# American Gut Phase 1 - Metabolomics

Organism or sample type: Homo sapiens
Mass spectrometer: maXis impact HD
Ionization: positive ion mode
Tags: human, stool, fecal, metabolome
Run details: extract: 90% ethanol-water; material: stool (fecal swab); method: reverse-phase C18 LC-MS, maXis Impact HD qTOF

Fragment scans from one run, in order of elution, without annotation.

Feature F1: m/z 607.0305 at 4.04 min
80.0541:12 | 87.0430:12
89.0583:100 | 90.0612:5
102.0665:18 | 103.0373:5
111.0722:7 | 117.0903:7
124.0778:22 | 131.0683:9
133.0842:96 | 134.0874:10
144.0766:12 | 146.0927:17
155.0984:18 | 166.0905:17
175.0953:5 | 177.1110:81
178.1162:6 | 180.1008:72
181.1026:5 | 188.1031:21
199.1242:34 | 210.1125:14
221.1368:29 | 232.1311:9
243.1499:18 | 254.1406:7
265.1617:16 | 276.1513:6
301.1529:16 | 303.1698:42
304.1744:8 | 309.1861:15
317.1468:6 | 484.2409:7

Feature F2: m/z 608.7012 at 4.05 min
80.0535:13 | 87.0427:9
89.0585:78 | 102.0664:16
103.0383:5 | 111.0714:5
117.0893:8 | 124.0788:30
131.0683:12 | 133.0844:100
134.0886:8 | 144.0745:9
146.0925:18 | 155.0976:27
166.0894:9 | 168.1035:9
175.0941:8 | 177.1105:78
178.1145:9 | 180.0999:65
181.1016:5 | 199.1246:28
210.1146:6 | 221.1369:34
232.1273:6 | 243.1514:12
265.1646:14 | 287.1741:6
298.1659:5 | 301.1534:5
303.1687:53 | 304.1708:12
353.2144:5 | 484.2415:8
606.3279:6 | 607.0354:5

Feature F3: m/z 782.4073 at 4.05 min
89.0574:4 | 98.0947:4
123.0800:10 | 137.0939:4
140.1042:3 | 193.1204:3
224.0651:4 | 238.0823:100
239.0855:5 | 245.1871:3
256.0915:20 | 289.1778:8
307.1905:3 | 347.2227:6
422.1951:3 | 544.2651:6
545.2731:3 | 562.2789:12
602.3080:30 | 603.3104:8
606.3006:6 | 620.3174:90
621.3207:38 | 622.3262:5
638.3281:31 | 639.3332:10
782.4135:4

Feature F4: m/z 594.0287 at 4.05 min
80.0539:14 | 87.0429:12
89.0580:88 | 102.0668:13
103.0351:5 | 111.0705:5
115.0728:5 | 117.0903:6
124.0795:31 | 131.0693:7
133.0842:100 | 134.0854:6
144.0741:9 | 146.0930:17
155.0972:20 | 166.0884:10
168.1045:12 | 175.0950:7
177.1102:79 | 178.1131:6
188.1024:12 | 190.1183:7
199.1229:31 | 210.1157:10
212.1320:5 | 219.1205:4
221.1379:40 | 243.1517:18
254.1438:8 | 265.1637:14
287.1791:4 | 309.1909:5
343.1643:12 | 353.2156:9
591.3038:9 | 591.6572:5

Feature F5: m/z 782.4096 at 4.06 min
98.0951:4 | 116.1056:4
123.0797:7 | 224.0673:8
233.1524:4 | 238.0822:58
239.0863:7 | 256.0933:14
289.1772:6 | 544.2617:3
562.2778:6 | 602.3081:18
603.3091:5 | 606.3030:19
607.3123:4 | 620.3189:100
621.3218:39 | 622.3266:5
624.3104:4 | 638.3292:31
639.3314:9 | 782.4150:7

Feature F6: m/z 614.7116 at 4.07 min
80.0529:7 | 87.0425:13
89.0581:84 | 102.0668:13
103.0368:17 | 111.0710:5
117.0886:9 | 124.0792:22
133.0846:100 | 134.0878:6
144.0749:10 | 146.0921:8
155.1000:11 | 166.0868:18
173.0762:5 | 175.0975:5
177.1107:51 | 178.1120:6
180.0989:9 | 188.1018:19
199.1234:12 | 210.1177:11
219.1140:6 | 221.1387:28
232.1273:16 | 243.1499:11
254.1420:10 | 265.1606:12
287.1763:11 | 298.1710:5
323.8465:5 | 325.2048:5
353.2173:5 | 607.6962:4
609.0133:4 | 611.3104:5

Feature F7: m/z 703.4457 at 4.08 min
101.0584:5 | 116.0693:5
116.1055:13 | 123.0795:9
127.0737:10 | 144.1006:11
145.0839:4 | 158.1160:91
159.1194:8 | 233.1522:5
522.3426:17 | 523.3435:7
540.3520:23 | 541.3563:8
544.3469:4 | 558.3625:100
559.3667:31 | 560.3698:6
703.4468:10

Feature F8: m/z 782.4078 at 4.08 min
89.0598:7 | 123.0797:25
126.0884:19 | 133.0829:9
137.0935:9 | 153.0897:10
158.1159:9 | 167.0101:6
193.0254:7 | 193.1224:8
224.0661:58 | 233.1503:8
238.0824:100 | 239.0857:8
242.0760:12 | 245.1902:6
256.0948:24 | 289.1776:24
307.1897:9 | 325.1985:7
347.2196:15 | 365.2314:18
544.2664:19 | 548.2614:10
562.2738:14 | 588.2949:14
602.3102:31 | 603.3143:6
606.3073:73 | 607.3038:26
620.3187:90 | 621.3211:33
622.3186:13 | 625.3231:6
638.3265:28 | 639.3339:11

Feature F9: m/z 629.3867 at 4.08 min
80.0553:15 | 87.0429:20
89.0582:100 | 90.0621:7
102.0658:15 | 103.0376:9
113.0611:6 | 124.0789:17
133.0849:89 | 134.0929:9
144.0745:11 | 146.0921:23
155.0969:22 | 166.0883:23
168.1016:6 | 175.0969:7
177.1101:54 | 178.1165:8
188.1026:6 | 199.1246:14
210.1135:18 | 221.1362:38
232.1295:10 | 243.1519:17
254.1437:20 | 265.1628:24
292.8400:6 | 329.1396:6
336.8696:8 | 551.3047:5
621.6872:7 | 622.0411:11
622.3812:6 | 626.3099:7
627.3830:7 | 627.7150:9

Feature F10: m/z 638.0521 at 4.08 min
80.0529:14 | 87.0427:17
89.0587:78 | 90.0614:6
102.0673:14 | 107.0695:4
117.0898:11 | 124.0800:17
131.0720:8 | 133.0849:100
144.0735:16 | 146.0929:11
155.0973:26 | 166.0888:8
168.1060:13 | 175.0941:5
176.1040:4 | 177.1111:75
178.1147:6 | 188.1017:9
199.1234:22 | 210.1149:5
221.1358:29 | 232.1281:5
243.1493:18 | 254.1431:8
265.1620:18 | 271.1697:4
276.1541:9 | 295.6946:4
301.1532:7 | 309.1917:9
397.2419:5 | 634.7267:6
635.0594:9 | 635.6901:7

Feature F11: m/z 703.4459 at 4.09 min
83.0474:3 | 101.0580:4
116.0688:5 | 116.1058:16
123.0788:7 | 127.0735:9
144.1004:6 | 145.0845:4
158.1161:100 | 159.1194:8
233.1518:5 | 464.2993:3
522.3419:20 | 523.3451:6
540.3527:23 | 541.3569:8
544.3478:4 | 558.3636:98
559.3674:32 | 560.3699:6
703.4461:9

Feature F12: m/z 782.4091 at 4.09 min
84.0788:7 | 123.0782:14
126.0898:15 | 137.0969:3
153.0901:3 | 177.1244:3
183.0997:3 | 224.0658:61
225.0719:5 | 233.1509:6
238.0827:13 | 242.0783:12
256.0961:3 | 271.1672:4
289.1796:14 | 307.1866:9
347.2227:7 | 365.2302:12
548.2626:8 | 588.2915:19
589.2958:7 | 602.3097:4
606.3029:100 | 607.3068:31
608.3045:7 | 620.3169:12
621.3244:4 | 624.3118:8
638.3243:6

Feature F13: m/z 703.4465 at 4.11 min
101.0586:4 | 116.0691:5
116.1057:15 | 123.0788:8
127.0738:9 | 144.1010:6
145.0848:5 | 158.1163:95
159.1193:8 | 233.1519:5
464.3002:3 | 522.3425:19
523.3446:5 | 540.3528:25
541.3563:9 | 544.3489:3
558.3638:100 | 559.3666:31
560.3701:6 | 703.4475:10

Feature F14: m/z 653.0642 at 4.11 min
80.0563:7 | 87.0427:25
89.0579:79 | 102.0670:10
103.0355:7 | 113.0598:4
117.0919:8 | 124.0822:18
133.0846:100 | 146.0936:24
155.0984:27 | 166.0872:5
168.1065:9 | 175.0933:4
177.1104:68 | 190.1177:13
199.1249:22 | 210.1209:8
221.1379:33 | 232.1308:5
235.7979:4 | 243.1268:6
243.1493:21 | 254.1391:8
263.1544:5 | 265.1607:14
276.1519:5 | 279.8242:6
283.1743:6 | 287.1751:6
309.1758:5 | 327.1987:8
335.2206:5 | 371.2163:5
650.6871:5 | 651.0631:12

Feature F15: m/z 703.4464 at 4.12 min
101.0580:4 | 116.0697:4
116.1058:14 | 123.0793:7
127.0738:9 | 144.1003:6
145.0845:5 | 158.1163:93
159.1188:8 | 233.1526:5
522.3434:20 | 523.3474:6
540.3530:23 | 541.3569:9
544.3499:4 | 558.3638:100
559.3666:30 | 560.3693:7
644.4005:3 | 684.4299:3
703.4440:8

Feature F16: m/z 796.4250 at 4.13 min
98.0942:4 | 116.1062:6
123.0801:5 | 140.1056:3
238.0831:69 | 239.0832:6
256.0934:17 | 289.1784:5
347.2196:3 | 562.2743:8
602.3105:19 | 603.3086:4
620.3186:100 | 621.3254:34
622.3283:9 | 638.3290:53
639.3397:13 | 796.4220:3

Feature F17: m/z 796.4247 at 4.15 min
123.0789:6 | 238.0822:65
239.0870:4 | 256.0934:12
289.1788:5 | 347.2241:4
544.2695:5 | 562.2764:6
602.3099:17 | 603.3120:5
620.3190:100 | 621.3215:33
622.3193:6 | 638.3301:43
639.3352:11 | 796.4224:3

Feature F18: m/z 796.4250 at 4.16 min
123.0792:6 | 238.0826:67
239.0854:7 | 256.0930:12
289.1781:5 | 544.2648:4
562.2768:6 | 602.3093:21
603.3082:6 | 620.3194:100
621.3235:34 | 622.3226:5
638.3297:31 | 639.3342:8

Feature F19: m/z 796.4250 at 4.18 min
123.0787:4 | 238.0831:50
239.0832:4 | 256.0925:12
289.1779:4 | 544.2676:4
562.2781:7 | 602.3091:16
603.3134:7 | 620.3191:100
621.3235:29 | 622.3236:5
638.3311:27 | 639.3319:10

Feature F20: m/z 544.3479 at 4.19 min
84.0789:3 | 89.0585:6
102.0537:7 | 102.0898:10
123.0785:7 | 124.0804:3
133.0834:6 | 144.1000:100
145.1047:9 | 162.1105:4
177.1109:5 | 365.2305:4
508.3260:18 | 509.3304:5
526.3370:8 | 544.3484:6

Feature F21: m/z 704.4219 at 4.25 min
83.0480:10 | 102.0538:3
102.0898:7 | 115.0737:4
123.0790:10 | 127.0741:13
144.1006:100 | 145.1037:8
158.1162:18 | 162.1107:4
233.1521:7 | 365.2306:3
508.3260:21 | 509.3308:6
522.3415:3 | 526.3374:21
527.3392:7 | 540.3524:4
544.3481:43 | 545.3508:12
558.3633:13 | 559.3672:4
702.4427:14

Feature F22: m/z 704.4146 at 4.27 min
83.0479:11 | 102.0539:3
102.0899:8 | 115.0743:5
123.0791:11 | 127.0740:12
144.1006:100 | 145.1041:9
158.1161:6 | 162.1110:4
233.1531:6 | 365.2303:4
508.3265:21 | 509.3280:6
526.3370:20 | 527.3406:6
544.3477:43 | 545.3514:12
546.3548:3 | 558.3624:4
702.4429:11

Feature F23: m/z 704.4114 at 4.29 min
83.0479:10 | 102.0538:4
102.0898:8 | 115.0740:5
123.0795:10 | 127.0740:12
144.1005:100 | 145.1037:8
158.1163:4 | 162.1111:3
233.1528:6 | 365.2313:4
508.3262:23 | 509.3303:6
526.3379:21 | 527.3411:7
544.3473:45 | 545.3514:14
546.3548:3 | 702.4435:12

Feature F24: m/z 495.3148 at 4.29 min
80.0526:8 | 95.0481:11
95.0834:7 | 102.0674:27
123.0784:100 | 125.0797:6
130.0852:33 | 131.0676:7
133.0838:7 | 138.1036:14
177.1262:6 | 182.0795:8
183.1411:6 | 200.0970:7
212.7664:7 | 213.1755:10
233.1549:26 | 244.1571:11
245.1362:8 | 258.1698:6
280.9843:10 | 317.1045:7
320.1354:6 | 323.1025:7
323.1289:8 | 324.9962:7
355.1684:7 | 390.2324:8
392.2237:6 | 393.2031:11
395.2560:8 | 399.3163:6
459.0646:7 | 492.2354:7
493.2310:6 | 493.3190:6

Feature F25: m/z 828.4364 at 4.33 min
127.0769:2 | 144.1000:1
158.1153:2 | 213.0735:1
230.1026:3 | 252.0796:3
270.1314:1 | 309.1660:2
327.1831:2 | 357.2810:1
382.2129:1 | 394.2537:2
423.2370:3 | 425.2337:2
441.2507:3 | 450.2864:2
508.3199:2 | 512.2805:1
538.2674:2 | 552.3208:2
556.2756:3 | 570.3277:4
571.3299:2 | 581.3314:2
590.2969:1 | 590.3417:2
599.3294:2 | 647.4082:1
652.3313:3 | 670.3425:11
671.3383:2 | 728.4254:4
729.4201:2 | 810.4232:1
826.4230:8 | 828.4373:100

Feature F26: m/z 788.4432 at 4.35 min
95.0473:3 | 113.0582:29
114.0627:3 | 123.0789:9
127.0726:4 | 130.0839:7
166.0860:4 | 193.1222:4
212.0922:8 | 230.1019:100
231.1033:13 | 233.1517:5
234.1549:5 | 248.1094:5
289.1789:4 | 343.1757:3
365.2288:6 | 594.3242:15
595.3344:7 | 607.3085:3
612.3333:6

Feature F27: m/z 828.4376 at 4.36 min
83.0464:1 | 115.0735:1
158.1150:1 | 230.0991:2
231.1068:1 | 252.0801:1
309.1648:1 | 327.1806:1
394.2563:1 | 405.2236:1
423.2336:2 | 438.2453:1
441.2452:5 | 442.2462:1
456.2573:1 | 494.2660:1
538.2563:1 | 539.2734:1
552.3091:2 | 553.3193:1
556.2709:1 | 570.3238:5
571.3232:1 | 594.3353:1
599.3381:2 | 652.3290:3
670.3436:8 | 671.3441:3
728.4146:2 | 729.4202:1
730.4268:1 | 810.4233:1
810.4884:1 | 811.4398:1
826.4203:1 | 828.4368:100

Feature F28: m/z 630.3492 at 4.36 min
95.0476:4 | 113.0583:38
114.0634:5 | 123.0803:9
130.0853:16 | 137.0948:4
177.1127:3 | 230.1016:100
231.1037:18 | 233.1536:8
327.1290:5 | 365.2327:7
383.2497:3 | 594.3311:5
595.3370:3 | 628.2989:3

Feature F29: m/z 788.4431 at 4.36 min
83.0478:5 | 113.0583:29
123.0797:9 | 127.0732:8
130.0853:3 | 230.1017:100
231.1042:11 | 233.1515:12
248.1107:5 | 307.1839:4
365.2376:5 | 594.3281:11
595.3350:4 | 612.3322:5

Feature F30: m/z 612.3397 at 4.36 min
87.0427:13 | 89.0586:60
113.0575:85 | 123.0795:19
124.0794:15 | 131.0661:23
133.0869:28 | 150.0843:15
155.0926:13 | 166.0879:26
167.0903:11 | 168.1044:15
177.1126:36 | 180.1006:31
188.1018:12 | 193.1198:11
203.1243:13 | 219.1161:18
230.1007:100 | 231.1000:12
243.1216:17 | 276.1519:13
288.1448:11 | 289.1844:15
301.1538:53 | 303.1654:12
304.1697:15 | 305.1493:14
365.2361:15 | 393.2106:12
416.2357:12 | 453.2176:12
455.2261:28 | 594.3205:22
609.3212:34 | 610.3266:19

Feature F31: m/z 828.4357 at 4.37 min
83.0499:1 | 127.0820:1
144.1009:1 | 158.1164:2
177.1270:1 | 213.1259:1
230.1040:1 | 252.0846:1
253.0897:1 | 258.1322:1
309.1650:2 | 364.2051:1
423.2418:2 | 438.2448:1
441.2439:4 | 442.2440:1
456.2542:2 | 476.2727:1
482.2416:1 | 494.2695:1
538.2625:1 | 552.3168:1
570.3228:4 | 599.3259:2
600.3493:1 | 616.3494:1
652.3290:3 | 670.3393:9
671.3469:2 | 674.3728:1
728.4205:3 | 729.4313:1
810.4266:1 | 811.4495:1
826.4268:2 | 828.4355:100

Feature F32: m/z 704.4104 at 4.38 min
83.0480:10 | 102.0540:5
102.0898:7 | 115.0736:5
123.0789:8 | 127.0738:13
144.1006:100 | 145.1040:7
162.1110:4 | 233.1527:6
365.2300:4 | 508.3264:21
509.3295:5 | 526.3374:21
527.3411:7 | 544.3473:45
545.3511:15 | 546.3531:3
702.4430:17

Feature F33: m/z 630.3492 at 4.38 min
84.0490:5 | 89.0573:13
113.0591:58 | 114.0594:5
117.0363:5 | 123.0792:8
131.0722:6 | 133.0810:6
137.0729:6 | 148.0413:6
166.0837:7 | 177.1117:15
202.0844:6 | 212.0864:10
226.1173:8 | 230.1014:100
230.1446:5 | 231.1073:15
232.1111:7 | 233.1584:6
284.1287:5 | 287.1625:5
301.1325:6 | 327.1250:6
329.1467:5 | 347.2010:5
362.4086:9 | 362.7317:5
365.2422:6 | 404.2513:7
463.2123:5 | 466.2405:5
543.2890:5 | 594.3409:11
627.2892:8 | 628.3176:7

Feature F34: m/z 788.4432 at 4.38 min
113.0595:41 | 114.0627:6
117.0873:4 | 123.0781:7
130.0850:6 | 136.0726:4
147.1158:4 | 149.1340:5
160.9028:5 | 230.1018:100
231.1028:14 | 232.1050:5
233.1546:5 | 241.0961:4
245.1916:5 | 248.1101:5
265.1506:4 | 289.1699:6
307.2010:5 | 313.0886:4
342.1036:4 | 347.2239:4
365.2269:10 | 381.8907:4
388.1905:4 | 389.1983:4
593.2942:4 | 594.3318:8
595.3337:7 | 596.3378:5
612.3256:7 | 630.3647:7
718.9940:4 | 785.2708:5
785.4387:7 | 786.3430:5

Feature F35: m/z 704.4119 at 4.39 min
83.0480:13 | 102.0541:4
102.0900:8 | 115.0741:7
123.0791:7 | 127.0739:13
130.0839:3 | 144.1007:100
145.1042:7 | 158.1172:4
233.1521:4 | 302.1956:4
508.3254:14 | 509.3288:4
526.3365:13 | 527.3425:4
544.3477:35 | 545.3517:11
702.4431:19

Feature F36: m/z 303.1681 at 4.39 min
110.0732:3 | 124.0743:5
131.0889:3 | 148.0772:3
150.0840:3 | 164.0695:3
166.0822:5 | 168.0804:5
168.1305:2 | 180.0996:3
182.0619:2 | 185.0673:2
187.1254:6 | 195.0869:3
199.1192:4 | 200.1275:4
215.1141:11 | 216.1181:4
223.1638:3 | 225.1078:3
226.1304:3 | 227.1259:4
228.0964:3 | 228.1271:11
230.1390:3 | 240.1210:3
241.1346:4 | 243.1468:32
244.1554:2 | 245.1376:3
274.1249:3 | 285.1563:3
285.2213:3 | 286.1400:3
301.1430:3 | 303.1716:100

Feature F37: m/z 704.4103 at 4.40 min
83.0479:15 | 89.0585:4
102.0534:4 | 102.0899:5
115.0744:7 | 123.0800:4
127.0736:12 | 130.0849:6
144.1005:100 | 145.1039:10
158.1161:6 | 288.1804:4
302.1949:5 | 508.3267:8
526.3378:7 | 544.3475:38
545.3505:10 | 558.3620:3
570.3644:3 | 702.4420:31

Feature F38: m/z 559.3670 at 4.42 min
98.0962:3 | 116.0694:9
116.1064:11 | 123.0792:7
133.0841:3 | 158.1163:100
159.1204:8 | 177.1118:4
233.1531:4 | 522.3453:11
540.3495:12 | 559.3668:5

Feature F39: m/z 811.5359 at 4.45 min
169.0992:4 | 171.1162:3
197.1317:4 | 225.1620:4
227.1420:4 | 235.1477:4
245.1541:8 | 253.1592:3
271.1693:15 | 272.1678:3
285.1827:4 | 293.1902:3
297.1852:4 | 317.2234:8
333.2199:4 | 335.2360:26
336.2393:8 | 351.2292:8
352.2352:3 | 353.2471:100
354.2504:23 | 355.2545:4
369.2425:30 | 370.2443:9
371.2560:43 | 372.2609:11
387.2518:21 | 388.2545:5
389.2688:61 | 390.2733:16
391.2707:3 | 407.2808:4
793.5256:4 | 795.5366:4
809.5195:3 | 811.5399:12

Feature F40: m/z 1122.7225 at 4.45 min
102.0901:8 | 116.1065:5
127.0745:6 | 144.1003:67
145.1064:3 | 158.1157:33
159.1179:4 | 302.1936:4
399.2381:4 | 522.3417:7
523.3399:3 | 540.3531:12
541.3585:3 | 558.3627:45
559.3705:16 | 560.3474:6
586.3639:4 | 716.4573:54
717.4626:21 | 718.4385:100
719.4437:36 | 720.4456:8
